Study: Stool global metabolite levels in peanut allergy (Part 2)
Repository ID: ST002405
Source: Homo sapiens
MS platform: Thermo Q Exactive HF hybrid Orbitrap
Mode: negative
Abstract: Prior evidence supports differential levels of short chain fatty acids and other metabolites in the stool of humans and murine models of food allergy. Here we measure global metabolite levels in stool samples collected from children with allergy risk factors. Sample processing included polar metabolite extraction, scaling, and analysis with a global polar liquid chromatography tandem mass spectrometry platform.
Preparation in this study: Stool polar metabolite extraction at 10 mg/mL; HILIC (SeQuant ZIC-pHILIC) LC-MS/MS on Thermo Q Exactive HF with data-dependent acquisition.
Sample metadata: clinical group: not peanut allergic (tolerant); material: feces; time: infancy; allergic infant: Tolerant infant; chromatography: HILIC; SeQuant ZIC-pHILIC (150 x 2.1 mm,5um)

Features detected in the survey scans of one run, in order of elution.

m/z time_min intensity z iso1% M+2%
471.3487 3.24 4.5e4 - - -
253.5703 3.27 2.0e5 - - -
270.1200 3.27 1.9e5 - - -
331.2490 3.27 1.8e5 - - -
267.0910 3.27 1.7e5 - - -
211.1336 3.27 1.7e5 - - -
259.1817 3.27 1.4e5 - - -
447.3116 3.27 1.3e5 - - -
489.2706 3.27 1.2e5 - - -
273.0981 3.27 1.2e5 - - -
311.1400 3.27 1.1e5 - - -
349.0773 3.27 1.1e5 - - -
467.2111 3.27 1.0e5 - - -
223.1339 3.27 8.7e4 - - -
353.2333 3.27 8.4e4 - - -
386.1638 3.27 8.3e4 - - -
375.1843 3.27 7.1e4 - - -
210.1133 3.27 7.1e4 - - -
184.0828 3.27 6.8e4 - - -
361.2058 3.27 6.4e4 - - -
260.6723 3.27 6.4e4 - - -
255.6621 3.27 6.2e4 - - -
413.2765 3.27 6.0e4 - - -
232.5958 3.27 5.5e4 - - -
288.6194 3.30 2.1e5 2 34 -
283.1551 3.30 2.1e5 - - -
328.1191 3.30 1.8e5 - - -
240.1238 3.30 1.8e5 - - -
274.6041 3.30 1.6e5 - - -
247.6643 3.30 1.4e5 - - -
393.1304 3.30 1.4e5 - - -
389.4547 3.30 1.3e5 - - -
248.0927 3.30 1.3e5 - - -
198.0703 3.30 1.1e5 - - -
232.1012 3.30 1.1e5 - - -
247.0824 3.30 1.1e5 - - -
191.0708 3.30 1.1e5 - - -
366.1739 3.30 1.0e5 - - -
246.6567 3.30 9.3e4 - - -
537.3433 3.30 9.1e4 - - -
257.1181 3.30 8.1e4 - - -
165.9784 3.30 7.6e4 - - -
277.1725 3.30 7.3e4 - - -
341.1968 3.30 7.2e4 - - -
511.3271 3.30 7.2e4 - - -
483.2529 3.30 7.0e4 - - -
541.3374 3.30 6.8e4 - - -
271.1915 3.30 6.7e4 - - -
274.6881 3.30 6.7e4 - - -
200.0924 3.33 2.2e5 - - -
224.0612 3.33 2.1e5 - - -
237.1857 3.33 1.8e5 - - -
328.2242 3.33 1.7e5 - - -
407.1823 3.33 1.6e5 - - -
497.3486 3.33 1.5e5 - - -
220.1785 3.33 1.4e5 - - -
378.1552 3.33 1.3e5 - - -
115.0756 3.33 1.3e5 - - -
309.1819 3.33 1.2e5 - - -
448.3067 3.33 1.1e5 - - -
449.2908 3.33 8.3e4 - - -
237.1240 3.33 7.5e4 - - -
240.1096 3.33 6.7e4 - - -
276.1652 3.33 4.5e4 - - -
269.1758 3.36 2.4e5 2 27 -
438.2861 3.36 2.3e5 - - -
247.0727 3.36 1.9e5 - - -
461.2904 3.36 1.8e5 - - -
200.1285 3.36 1.7e5 - - -
493.3173 3.36 1.4e5 - - -
391.7870 3.36 1.4e5 - - -
271.1662 3.36 1.4e5 - - -
805.5593 3.36 1.3e5 - - -
547.2936 3.36 1.3e5 - - -
268.1681 3.36 1.2e5 - - -
413.2669 3.36 1.1e5 - - -
282.6400 3.36 1.1e5 - - -
435.3123 3.36 1.1e5 - - -
216.1091 3.36 1.0e5 - - -
264.1202 3.36 9.3e4 - - -
369.2278 3.36 8.1e4 - - -
391.5654 3.36 7.9e4 - - -
325.2020 3.39 2.2e5 - - -
232.0937 3.39 2.0e5 - - -
260.1705 3.39 1.9e5 - - -
355.1582 3.39 1.7e5 - - -
264.1325 3.39 1.7e5 - - -
983.6077 3.39 1.4e5 - - -
401.2539 3.39 1.3e5 - - -
295.0634 3.39 1.3e5 - - -
342.2030 3.39 1.2e5 - - -
321.1706 3.39 1.2e5 - - -
371.2436 3.39 1.1e5 - - -
245.1466 3.39 1.1e5 - - -
351.1813 3.39 1.1e5 - - -
309.1345 3.39 1.0e5 - - -
378.2035 3.39 1.0e5 - - -
114.9353 3.39 1.0e5 - - -
247.1174 3.39 9.4e4 - - -
347.1863 3.39 6.1e4 - - -
382.1617 3.43 2.2e5 - - -
279.0329 3.43 1.8e5 - - -
348.1922 3.43 1.8e5 - - -
514.2830 3.43 1.6e5 - - -
253.1443 3.43 1.6e5 - - -
479.3374 3.43 1.4e5 - - -
164.0707 3.43 1.3e5 - - -
451.3058 3.43 1.1e5 - - -
482.3196 3.43 6.8e4 - - -
79.9550 3.43 5.4e4 - - -
513.3427 3.43 5.0e4 - - -
218.0852 3.46 2.2e5 - - -
391.1553 3.46 2.0e5 - - -
287.0894 3.46 1.9e5 - - -
301.2020 3.46 1.8e5 - - -
325.1402 3.46 1.3e5 - - -
258.1346 3.46 1.2e5 - - -
313.1401 3.46 1.1e5 - - -
141.0912 3.46 9.9e4 - - -
121.7869 3.46 9.0e4 - - -
96.2260 3.46 8.6e4 - - -
86.3632 3.46 7.2e4 - - -
443.2106 3.46 5.3e4 - - -
199.1449 3.49 2.5e5 - - -
406.2672 3.49 2.4e5 - - -
283.1661 3.49 2.3e5 - - -
239.8044 3.49 2.1e5 - - -
220.1388 3.49 2.0e5 - - -
403.2489 3.49 1.8e5 - - -
240.0743 3.49 1.7e5 - - -
138.0551 3.49 1.5e5 - - -
145.0862 3.49 1.5e5 - - -
329.1031 3.49 1.4e5 - - -
226.1081 3.49 1.3e5 - - -
477.2848 3.49 1.2e5 - - -
256.1680 3.49 1.0e5 - - -
319.1576 3.49 1.0e5 - - -
222.1093 3.49 1.0e5 - - -
107.8797 3.49 5.9e4 - - -
333.1346 3.49 5.4e4 - - -
77.7332 3.49 4.5e4 - - -
77.7669 3.49 4.0e4 - - -
186.1131 3.53 2.3e5 - - -
319.1660 3.53 2.3e5 - - -
214.6093 3.53 2.2e5 - - -
246.1547 3.53 2.1e5 - - -
243.1231 3.53 2.1e5 - - -
272.1361 3.53 1.9e5 - - -
300.3461 3.53 1.9e5 - - -
232.1390 3.53 1.7e5 - - -
163.1044 3.53 1.6e5 - - -
299.1866 3.53 1.6e5 - - -
271.1549 3.53 1.6e5 - - -
328.1878 3.53 1.5e5 - - -
77.9425 3.53 1.4e5 - - -
364.1873 3.53 1.4e5 - - -
359.1821 3.53 1.3e5 - - -
198.1135 3.53 1.3e5 - - -
301.1191 3.53 1.3e5 - - -
439.2699 3.53 1.2e5 - - -
165.0550 3.53 1.2e5 - - -
121.7843 3.53 1.2e5 - - -
107.8778 3.53 1.1e5 - - -
265.1447 3.53 1.1e5 - - -
204.1255 3.53 6.2e4 - - -
349.1656 3.53 6.1e4 - - -
316.1663 3.53 6.1e4 - - -
437.2554 3.53 5.9e4 - - -
126.0164 3.53 5.7e4 - - -
86.3619 3.53 5.6e4 - - -
365.2333 3.53 5.5e4 - - -
77.8012 3.53 5.0e4 - - -
184.4767 3.53 4.7e4 - - -
196.0973 3.56 2.4e5 - - -
357.2145 3.56 2.3e5 - - -
136.0683 3.56 2.3e5 - - -
565.3225 3.56 2.3e5 - - -
437.3274 3.56 2.3e5 - - -
255.1235 3.56 2.3e5 - - -
181.0612 3.56 2.2e5 - - -
269.1502 3.56 2.2e5 - - -
335.1609 3.56 2.2e5 - - -
201.1126 3.56 2.1e5 - - -
349.2015 3.56 2.1e5 - - -
581.2965 3.56 2.1e5 - - -
241.1440 3.56 2.0e5 - - -
262.0698 3.56 1.9e5 - - -
196.0935 3.56 1.8e5 - - -
240.6107 3.56 1.8e5 - - -
295.6091 3.56 1.8e5 - - -
523.2924 3.56 1.8e5 - - -
311.1500 3.56 1.6e5 - - -
219.1308 3.56 1.6e5 - - -
332.1644 3.56 1.6e5 - - -
371.2295 3.56 1.6e5 - - -
69.0050 3.56 1.6e5 - - -
318.6551 3.56 1.5e5 - - -
361.2228 3.56 1.5e5 - - -
603.2824 3.56 1.4e5 - - -
185.1179 3.56 1.4e5 - - -
295.1114 3.56 1.4e5 - - -
283.1189 3.56 1.3e5 - - -
314.1247 3.56 1.3e5 - - -
334.1770 3.56 1.3e5 - - -
241.1081 3.56 1.2e5 - - -
397.2590 3.56 1.2e5 - - -
232.0646 3.56 1.1e5 - - -
184.1098 3.56 1.1e5 - - -
257.1302 3.56 1.1e5 - - -
285.0912 3.56 1.1e5 - - -
141.0550 3.56 1.1e5 - - -
199.0969 3.56 1.1e5 - - -
313.1297 3.56 1.0e5 - - -
479.3016 3.56 1.0e5 - - -
101.0234 3.56 7.3e4 - - -
113.2479 3.56 6.8e4 - - -
324.1563 3.56 6.7e4 - - -
112.7221 3.56 6.5e4 - - -
114.0551 3.56 6.0e4 - - -
159.0655 3.56 5.4e4 - - -
153.0911 3.56 5.0e4 - - -
214.0718 3.56 5.0e4 - - -
415.2555 3.56 4.2e4 - - -
305.1506 3.59 2.1e5 - - -
256.0651 3.59 1.9e5 - - -
206.0820 3.59 1.7e5 - - -
485.2212 3.59 1.7e5 - - -
150.0550 3.59 1.6e5 - - -
503.3382 3.59 1.6e5 - - -
134.0834 3.59 1.5e5 - - -
171.1384 3.59 1.5e5 - - -
331.1185 3.59 1.5e5 - - -
255.1344 3.59 1.4e5 - - -
184.0972 3.59 1.4e5 - - -
204.0695 3.59 1.3e5 - - -
483.2057 3.59 1.3e5 - - -
393.2646 3.59 1.2e5 - - -
182.0817 3.59 1.2e5 - - -
320.1559 3.59 1.1e5 - - -
183.1023 3.59 1.1e5 - - -
228.0874 3.59 1.0e5 - - -
223.1699 3.59 1.0e5 - - -
251.1289 3.59 9.9e4 - - -
243.1346 3.59 9.9e4 - - -
202.1079 3.59 9.7e4 - - -
209.0816 3.59 9.6e4 - - -
151.0759 3.59 9.4e4 - - -
243.1599 3.59 9.2e4 - - -
287.1866 3.59 8.4e4 - - -
77.9432 3.59 7.0e4 - - -
293.1509 3.63 2.3e5 - - -
112.6998 3.63 2.2e5 - - -
172.0973 3.63 2.1e5 - - -
193.0502 3.63 1.6e5 - - -
300.0875 3.63 1.5e5 - - -
205.0349 3.63 1.4e5 - - -
539.2860 3.63 1.0e5 - - -
202.0286 3.63 1.0e5 - - -
382.6797 3.63 8.8e4 - - -
435.2247 3.63 7.6e4 - - -
360.1849 3.63 7.5e4 - - -
497.3116 3.63 7.5e4 - - -
164.0345 3.63 7.3e4 - - -
517.3173 3.63 7.2e4 - - -
260.0057 3.63 7.0e4 - - -
246.1353 3.63 6.8e4 - - -
353.1348 3.63 4.6e4 - - -
289.1403 3.66 2.1e5 - - -
150.0554 3.66 1.4e5 - - -
87.0439 3.66 1.2e5 - - -
221.9896 3.66 1.1e5 - - -
247.1119 3.66 1.1e5 - - -
488.2403 3.66 8.2e4 - - -
273.1134 3.66 8.1e4 - - -
150.0967 3.66 8.1e4 - - -
68.9844 3.66 7.2e4 - - -
137.0236 3.69 1.0e5 - - -
150.0639 3.69 9.4e4 - - -
381.6715 3.69 8.4e4 - - -
131.0430 3.69 7.9e4 - - -
244.1125 3.72 9.9e4 - - -
299.1287 3.72 6.9e4 - - -
287.1442 3.72 6.2e4 - - -
468.3415 3.72 5.9e4 - - -
353.1718 3.72 4.7e4 - - -
484.3368 3.72 4.1e4 - - -
373.1727 3.74 1.3e5 - - -
96.9687 3.74 7.0e4 - - -
317.1389 3.74 6.9e4 - - -
453.3224 3.74 6.7e4 - - -
169.0977 3.74 5.4e4 - - -
127.4161 3.74 4.1e4 - - -
187.0607 3.77 1.9e5 - - -
137.0599 3.77 1.2e5 - - -
198.0771 3.77 5.0e4 - - -
378.1194 3.77 4.4e4 - - -
151.0393 3.80 1.7e5 - - -
239.0922 3.80 6.4e4 - - -
157.0865 3.80 6.4e4 - - -
90.9702 3.80 5.8e4 - - -
437.1240 3.80 5.6e4 - - -
126.0163 3.80 5.0e4 - - -
331.1509 3.82 1.8e5 - - -
106.0403 3.82 1.3e5 - - -
122.0318 3.82 8.5e4 - - -
324.1086 3.82 6.0e4 - - -
196.0980 3.82 4.1e4 - - -
92.0242 3.82 3.8e4 - - -
133.0863 3.85 1.9e5 - - -
222.0915 3.85 1.1e5 - - -
362.1456 3.85 8.6e4 - - -
129.0549 3.85 6.6e4 - - -
165.0552 3.85 6.3e4 - - -
123.9013 3.85 4.9e4 - - -
206.0822 3.85 4.1e4 - - -
171.1133 3.87 1.7e5 - - -
172.1098 3.87 1.5e5 2 25 -
137.0602 3.87 1.2e5 - - -
114.0551 3.87 6.4e4 - - -
286.1771 3.87 5.9e4 - - -
322.1490 3.87 5.1e4 - - -
210.1256 3.87 4.4e4 - - -
107.0492 3.87 3.9e4 - - -
166.9772 3.90 6.5e4 - - -
149.9674 3.90 4.5e4 - - -
192.0662 3.90 4.0e4 - - -
106.0400 3.92 2.3e5 - - -
92.0204 3.92 6.3e4 - - -
132.0560 3.92 6.2e4 - - -
166.0167 3.94 1.3e5 - - -
166.9778 3.94 9.3e4 - - -
101.0232 3.94 6.8e4 - - -
317.1402 3.94 6.1e4 - - -
115.0388 3.94 5.6e4 - - -
128.0344 3.94 4.4e4 - - -
483.3322 3.97 1.2e5 - - -
172.9906 3.97 9.7e4 - - -
88.0391 3.97 8.7e4 - - -
159.1021 3.97 8.3e4 - - -
269.0667 3.97 8.2e4 - - -
230.1030 3.97 6.8e4 - - -
90.9703 3.97 5.1e4 - - -
303.1815 3.97 4.3e4 - - -
173.0449 4.00 1.0e5 - - -
93.0002 4.00 6.7e4 - - -
74.9896 4.00 6.4e4 - - -
96.9689 4.00 5.9e4 - - -
133.0320 4.00 5.5e4 - - -
111.0187 4.00 5.4e4 - - -
94.0287 4.00 5.3e4 - - -
91.0367 4.00 4.6e4 - - -
256.1192 4.00 4.3e4 - - -
173.0814 4.00 4.3e4 - - -
236.0561 4.00 4.0e4 - - -
166.0537 4.02 2.4e5 - - -
190.0536 4.02 1.2e5 - - -
130.0866 4.02 1.2e5 - - -
300.1564 4.02 8.2e4 - - -
125.0600 4.02 6.8e4 - - -
165.9405 4.05 8.1e4 - - -
270.0983 4.05 5.5e4 - - -
232.1188 4.05 5.4e4 - - -
131.0980 4.05 4.6e4 - - -
119.0340 4.05 3.8e4 - - -
106.0400 4.07 2.5e5 - - -
127.1008 4.07 2.3e5 - - -
151.0394 4.07 1.7e5 - - -
115.0392 4.07 7.6e4 - - -
244.0826 4.07 4.9e4 - - -
107.0352 4.07 4.6e4 - - -
109.0395 4.07 4.5e4 - - -
104.0165 4.10 1.2e5 - - -
111.0191 4.10 5.3e4 - - -
131.0438 4.10 4.9e4 - - -
133.0862 4.12 1.7e5 - - -
158.0816 4.12 1.1e5 - - -
135.0723 4.12 1.1e5 - - -
98.0237 4.12 9.6e4 - - -
143.0706 4.12 5.5e4 - - -
235.1701 4.12 5.5e4 - - -
154.0866 4.12 4.9e4 - - -
225.0400 4.12 4.7e4 - - -
423.1775 4.12 4.6e4 - - -
170.9751 4.12 4.0e4 - - -
144.9747 4.15 2.4e5 - - -
236.6001 4.15 1.1e5 - - -
241.0719 4.15 5.9e4 - - -
249.1131 4.15 4.9e4 - - -
270.1462 4.15 4.5e4 - - -
107.8768 4.15 4.3e4 - - -
294.1541 4.15 3.8e4 - - -
371.0769 4.17 2.0e5 - - -
223.0607 4.17 1.1e5 - - -
166.0979 4.17 7.9e4 - - -
101.0487 4.17 6.4e4 - - -
254.0719 4.17 4.9e4 - - -
238.1080 4.17 4.4e4 - - -
93.0180 4.17 4.4e4 - - -
90.0267 4.17 4.3e4 - - -
132.0740 4.20 6.7e4 - - -
